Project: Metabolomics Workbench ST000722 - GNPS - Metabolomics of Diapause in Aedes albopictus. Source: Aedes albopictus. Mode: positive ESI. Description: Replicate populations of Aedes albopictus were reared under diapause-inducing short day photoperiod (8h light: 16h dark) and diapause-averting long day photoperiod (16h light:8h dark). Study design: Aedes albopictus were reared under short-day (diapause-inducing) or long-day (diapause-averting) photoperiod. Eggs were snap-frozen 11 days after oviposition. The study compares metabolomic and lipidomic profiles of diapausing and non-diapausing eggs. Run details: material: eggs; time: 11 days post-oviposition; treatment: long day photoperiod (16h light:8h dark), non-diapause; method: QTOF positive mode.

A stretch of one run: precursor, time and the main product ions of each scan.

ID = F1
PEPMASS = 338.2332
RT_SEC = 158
M/Z	RelativeIntensity
59.0628	1.000
60.0653	0.129
60.0843	0.223
88.1156	0.093
102.0937	0.057
149.0203	0.138
233.1591	0.072
256.2587	0.138
256.2758	0.090
279.1717	0.063
285.2083	0.048
303.2412	0.065

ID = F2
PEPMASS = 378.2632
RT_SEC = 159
M/Z	RelativeIntensity
83.0877	0.127
100.1126	1.000
256.9610	0.043
257.9685	0.078
297.0107	0.061
337.1887	0.045
337.2887	0.228
343.3057	0.064
361.2143	0.049
361.3136	0.046
378.2675	0.906

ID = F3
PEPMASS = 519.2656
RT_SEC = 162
M/Z	RelativeIntensity
87.0562	0.008
121.0640	0.011
129.1026	0.017
159.0637	0.018
160.0692	0.008
174.1273	0.147
217.0120	0.008
331.2141	0.012
382.3031	0.043
413.2591	0.014
433.1564	0.015
442.3324	0.014
475.3777	0.035
485.3001	0.009
502.3240	0.076
504.3360	0.188
517.6070	0.009
519.2623	1.000

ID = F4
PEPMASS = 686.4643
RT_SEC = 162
M/Z	RelativeIntensity
149.0224	0.364
167.0336	0.074
205.0849	0.104
279.1603	0.379
391.2858	1.000
408.3106	0.044
669.5051	0.051

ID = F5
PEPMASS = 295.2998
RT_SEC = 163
M/Z	RelativeIntensity
57.0735	0.049
109.1026	0.091
149.0195	0.053
162.0978	0.139
166.0880	0.112
185.1997	0.119
193.1703	0.061
203.1060	0.031
221.1170	0.097
222.1214	0.097
295.2967	1.000

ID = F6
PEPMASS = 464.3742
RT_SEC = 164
M/Z	RelativeIntensity
74.0983	0.330
171.1406	0.025
223.0595	0.056
365.3028	0.144
411.3322	0.181
447.3304	0.020
447.3573	0.020
464.3691	1.000

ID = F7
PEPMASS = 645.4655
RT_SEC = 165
M/Z	RelativeIntensity
59.0708	0.027
89.0613	0.009
133.0872	0.054
172.1172	0.043
173.1304	0.012
214.1163	0.009
221.1349	0.022
255.1199	0.014
265.1665	0.019
350.2123	0.019
350.2349	0.011
357.3389	0.022
363.3078	0.127
363.3322	0.011
364.3142	0.094
367.2328	0.011
400.2258	0.012
485.2939	0.046
539.2066	0.028
585.0895	0.060
585.1782	0.029
585.2799	0.057
592.4148	0.014
610.4252	0.022
610.4506	0.022
628.3956	0.022
628.4452	0.022
645.4708	1.000

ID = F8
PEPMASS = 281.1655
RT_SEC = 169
M/Z	RelativeIntensity
149.0234	0.570
150.0265	0.840
151.0285	1.000
206.0892	0.086
207.0922	0.180
281.1671	0.304

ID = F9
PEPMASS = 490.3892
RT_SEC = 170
M/Z	RelativeIntensity
83.0870	0.034
100.1133	0.440
391.2899	0.033
447.2813	0.033
455.3428	0.021
473.2920	0.032
490.3907	1.000

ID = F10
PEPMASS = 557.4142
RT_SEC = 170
M/Z	RelativeIntensity
59.0620	0.012
89.0593	0.025
133.0859	0.049
177.1137	0.035
221.1398	0.012
265.1640	0.014
279.1641	0.013
321.2121	0.015
357.0634	0.026
357.3363	0.014
358.0703	0.016
371.2209	0.014
372.0961	0.015
372.2328	0.012
373.0969	0.024
374.0998	0.015
397.2376	0.011
403.1937	0.013
436.7783	0.035
497.3132	0.016
522.3849	0.013
540.1544	0.019
540.2528	0.022
540.3893	0.022
540.4431	0.025
548.9014	0.229
549.4004	0.052
557.4170	1.000

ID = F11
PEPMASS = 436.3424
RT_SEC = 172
M/Z	RelativeIntensity
59.0668	0.015
74.0965	0.013
149.0242	0.167
167.0331	0.094
261.1653	0.055
279.1675	0.033
335.2257	0.107
377.1352	0.128
391.2829	0.307
419.3164	0.030
419.3381	0.020
419.3598	0.030
436.3460	1.000

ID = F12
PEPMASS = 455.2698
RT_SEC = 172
M/Z	RelativeIntensity
301.1406	0.038
302.1427	0.038
321.2071	0.703
335.2232	0.087
395.2501	0.182
413.2624	0.062
414.2704	0.763
414.3127	0.035
437.2593	0.036
455.2715	1.000

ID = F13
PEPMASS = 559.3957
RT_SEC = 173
M/Z	RelativeIntensity
59.0640	0.083
225.0639	0.012
358.0631	0.031
360.0797	0.012
374.0907	0.008
412.3041	0.017
455.2198	0.031
476.0197	0.009
541.3648	0.019
559.3965	1.000

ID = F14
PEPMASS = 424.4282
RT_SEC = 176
M/Z	RelativeIntensity
210.1538	0.015
308.2950	0.352
315.2700	0.016
323.2259	0.039
336.3248	0.037
353.3550	0.092
379.3621	0.020
389.3498	0.014
407.2858	0.022
407.3290	0.022
407.3413	0.028
424.4264	1.000

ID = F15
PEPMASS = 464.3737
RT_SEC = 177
M/Z	RelativeIntensity
74.0977	0.429
88.1128	0.024
207.0334	0.042
223.0610	0.072
341.0152	0.040
363.2990	0.024
379.2859	0.031
423.3492	0.037
429.0930	0.062
447.1009	0.041
447.3162	0.018
464.3732	1.000

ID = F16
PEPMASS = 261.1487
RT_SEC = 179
M/Z	RelativeIntensity
59.0645	0.082
88.1092	0.072
98.9751	1.000
99.9782	0.153
139.9995	0.169
141.0039	0.184
158.9959	0.116
159.0102	0.077
159.0326	0.247
160.0005	0.116
160.0268	0.097
160.0375	0.164
160.0572	0.097
200.9301	0.043
201.0302	0.217
201.0672	0.065
201.0902	0.108
208.1767	0.088
226.1792	0.046
244.1844	0.119

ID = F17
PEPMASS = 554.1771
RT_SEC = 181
M/Z	RelativeIntensity
207.0325	0.074
223.0633	0.229
266.9982	0.158
281.0508	0.181
297.0839	0.054
355.0694	0.703
371.1017	1.000
519.1356	0.060
537.1489	0.095
537.4393	0.073
554.1779	0.297

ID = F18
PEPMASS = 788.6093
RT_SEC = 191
M/Z	RelativeIntensity
184.0731	0.255
309.2108	0.253
310.2123	0.158
383.2479	0.083
384.2519	0.062
401.2602	0.059
402.2630	0.051
443.2697	0.890
444.2715	1.000
603.5342	0.728
636.4960	0.150
654.5023	0.178
668.5132	0.065
727.5560	0.054
728.5452	0.883
770.5019	0.062
770.5215	0.046
770.5574	0.102
771.5829	0.197

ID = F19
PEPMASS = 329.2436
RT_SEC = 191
M/Z	RelativeIntensity
71.0833	0.006
83.0965	0.009
98.9847	0.121
174.9936	0.032
183.0770	0.007
251.0007	0.022
252.9920	0.012
253.0049	0.046
312.2866	0.019
312.3224	0.131
329.2425	1.000

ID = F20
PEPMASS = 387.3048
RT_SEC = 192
M/Z	RelativeIntensity
59.0590	0.052
105.0690	0.049
132.0482	0.033
147.0707	0.035
149.0724	0.023
151.1146	0.047
173.1252	0.126
214.1594	0.288
215.1327	0.063
239.2326	0.156
255.1208	0.046
268.2492	0.031
310.2715	0.116
310.2814	0.025
327.0785	0.346
327.1394	0.017
327.2313	0.173
338.2779	0.053
338.2968	0.053
346.3200	0.036
369.3080	0.018
369.3243	0.018
370.2634	0.018
370.2824	0.018
370.3199	0.028
370.3347	0.036
387.3066	1.000

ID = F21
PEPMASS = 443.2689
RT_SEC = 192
M/Z	RelativeIntensity
309.2102	1.000
323.2263	0.750
383.2494	0.343
383.2764	0.048

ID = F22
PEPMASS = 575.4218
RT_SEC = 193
M/Z	RelativeIntensity
59.0618	0.070
149.0231	0.159
150.0285	0.057
205.0829	0.093
206.0898	0.077
231.0610	0.017
279.1577	0.263
280.1633	0.273
297.1901	0.034
310.2817	0.030
387.3029	0.179
387.3404	0.017
388.2896	0.011
463.9942	0.012
499.3593	0.050
515.2224	0.025
517.3390	0.013
517.3602	0.013
517.3687	0.037
517.3909	0.038
540.3915	0.029
575.4200	1.000

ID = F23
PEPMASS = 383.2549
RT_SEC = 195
M/Z	RelativeIntensity
301.1432	0.159
309.2107	0.034
323.2271	0.479
365.3304	0.024
383.2549	1.000

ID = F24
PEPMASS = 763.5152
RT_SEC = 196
M/Z	RelativeIntensity
184.0737	0.014
309.2103	0.075
383.2447	0.044
384.2458	0.009
401.2509	0.024
401.2686	0.019
413.2672	0.012
419.2145	0.024
419.2369	0.021
475.2883	0.012
485.3595	0.023
577.5010	0.020
578.5220	0.029
629.4363	0.013
635.4861	0.063
635.5123	0.017
653.5041	0.119
690.4645	0.030
703.4576	0.018
705.4652	0.008
727.2151	0.007
727.5405	0.177
745.4807	0.009
746.4538	0.016
763.5198	1.000

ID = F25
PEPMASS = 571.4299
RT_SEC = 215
M/Z	RelativeIntensity
59.0613	0.009
89.0585	0.026
133.0876	0.034
155.1013	0.010
177.1096	0.025
221.1436	0.016
265.1636	0.010
293.2097	0.009
301.1502	0.015
341.3400	0.025
353.2110	0.010
413.2658	0.093
413.2974	0.009
428.2705	0.016
436.7788	0.015
511.1449	0.014
553.3669	0.025
554.3939	0.015
562.9188	0.217
563.4166	0.025
571.4327	1.000

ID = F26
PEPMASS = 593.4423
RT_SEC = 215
M/Z	RelativeIntensity
89.0602	0.019
133.0871	0.039
175.0892	0.010
177.1124	0.017
199.1233	0.008
221.1383	0.015
243.1510	0.014
265.1643	0.014
341.3401	0.016
355.7978	0.016
385.3671	0.007
399.8131	0.008
450.2749	0.015
458.7965	0.015
576.4307	0.014
584.9280	0.177
585.4228	0.018
585.4437	0.011
593.4435	1.000

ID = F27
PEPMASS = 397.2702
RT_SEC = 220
M/Z	RelativeIntensity
59.0624	0.058
71.0835	0.009
88.1098	0.056
102.1258	0.011
119.0302	0.028
119.0801	0.008
149.0219	0.014
155.0307	0.076
173.0450	0.060
197.1132	0.021
239.1904	0.011
256.9679	0.018
285.1606	0.088
323.2212	0.020
323.2389	0.040
337.2424	0.041
338.3387	0.061
338.3634	0.014
343.3307	0.027
379.2892	0.011
379.3580	0.065
380.2719	0.014
397.2739	1.000

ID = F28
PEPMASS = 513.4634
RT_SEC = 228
M/Z	RelativeIntensity
59.0623	0.185
71.0615	0.009
88.1099	0.010
133.0878	0.010
155.0650	0.022
286.2777	0.009
293.1930	0.013
295.2011	0.009
327.2267	0.014
336.3273	0.014
380.3546	0.010
408.3446	0.036
422.3698	0.052
422.3853	0.010
445.3814	0.022
453.1851	0.043
453.2782	0.016
453.3293	0.016
468.3647	0.046
477.3788	0.011
478.2380	0.028
478.3685	0.069
495.3430	0.034
495.3945	0.023
496.3903	0.104
513.4598	1.000

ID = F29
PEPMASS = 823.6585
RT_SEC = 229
M/Z	RelativeIntensity
116.0578	0.020
164.0184	0.042
423.2927	0.018
423.3230	0.326
433.3507	0.041
550.4808	0.034
683.6696	0.020
787.4480	0.021
806.5115	0.016
823.6652	1.000

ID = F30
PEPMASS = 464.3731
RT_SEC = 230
M/Z	RelativeIntensity
74.0975	0.532
315.1926	0.040
343.0266	0.032
391.2814	0.040
400.3333	0.034
417.3139	0.027
423.3233	0.403
429.0890	0.041
447.3045	0.035
447.3583	0.033
447.3851	0.041
447.4142	0.049
464.3772	1.000
